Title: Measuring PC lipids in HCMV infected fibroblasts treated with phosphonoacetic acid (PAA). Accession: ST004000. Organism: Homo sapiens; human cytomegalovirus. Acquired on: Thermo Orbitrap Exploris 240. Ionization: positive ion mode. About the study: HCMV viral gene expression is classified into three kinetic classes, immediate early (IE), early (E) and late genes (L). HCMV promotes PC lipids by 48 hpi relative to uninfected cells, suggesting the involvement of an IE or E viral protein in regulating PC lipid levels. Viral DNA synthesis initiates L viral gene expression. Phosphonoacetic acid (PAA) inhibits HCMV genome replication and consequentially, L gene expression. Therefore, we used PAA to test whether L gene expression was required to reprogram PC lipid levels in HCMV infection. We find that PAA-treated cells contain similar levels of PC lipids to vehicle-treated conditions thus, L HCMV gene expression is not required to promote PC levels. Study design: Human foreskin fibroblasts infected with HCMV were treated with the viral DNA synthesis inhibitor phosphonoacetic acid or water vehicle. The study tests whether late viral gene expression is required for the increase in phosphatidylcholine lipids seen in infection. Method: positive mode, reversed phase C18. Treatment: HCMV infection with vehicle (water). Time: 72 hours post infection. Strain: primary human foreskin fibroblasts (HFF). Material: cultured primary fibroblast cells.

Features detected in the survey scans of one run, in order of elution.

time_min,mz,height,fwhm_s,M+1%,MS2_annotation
7.50,783.068,1.3e6,6,-,
7.50,1534.110,1.1e6,6,-,
7.50,704.558,8.6e5,8,-,
7.51,750.541,2.5e7,5,53,C43H77NO7P+
7.51,666.687,6.4e6,5,46,
7.51,798.540,4.6e6,11,54,
7.51,1544.161,3.7e6,8,73,
7.51,1510.121,3.4e6,5,117,
7.51,772.078,1.8e6,7,-,
7.51,1543.147,1.7e6,7,-,
7.51,624.640,1.5e6,8,43,
7.51,1337.866,1.4e6,7,-,
7.51,712.486,1.2e6,10,-,
7.51,824.615,1.2e6,10,56,
7.51,805.625,1.2e6,12,-,
7.51,706.574,1.1e6,11,65,
7.53,760.585,9.5e8,9,48,PC 34:1; C42H82NO8P [M+H]+
7.53,1520.162,2.7e7,7,91,
7.53,918.542,1.7e6,19,39,
7.53,1570.175,1.5e6,13,-,
7.53,726.502,1.5e6,9,-,
7.53,1151.866,1.1e6,7,-,
7.53,625.381,1.0e6,9,53,
7.55,744.554,5.7e7,7,44,
7.55,1504.129,5.4e6,6,88,
7.55,766.535,4.5e6,6,46,
7.55,1526.113,2.4e6,6,82,
7.55,743.578,1.4e6,15,-,
7.55,753.557,1.1e6,6,-,
7.55,861.705,1.1e6,9,-,
7.55,845.675,1.1e6,4,-,
7.55,1489.106,9.6e5,5,-,
7.56,768.589,1.5e7,11,47,
7.56,744.590,1.0e7,13,49,
7.56,792.554,9.0e6,6,50,
7.56,748.585,7.5e6,10,51,PC 33:0; C41H82NO8P [M+H]+
7.56,792.590,6.9e6,11,59,PC O-38:6; C46H82NO7P [M+H]+
7.56,804.622,2.2e6,10,-,
7.56,783.637,1.1e6,9,-,
7.56,730.574,9.9e5,16,-,
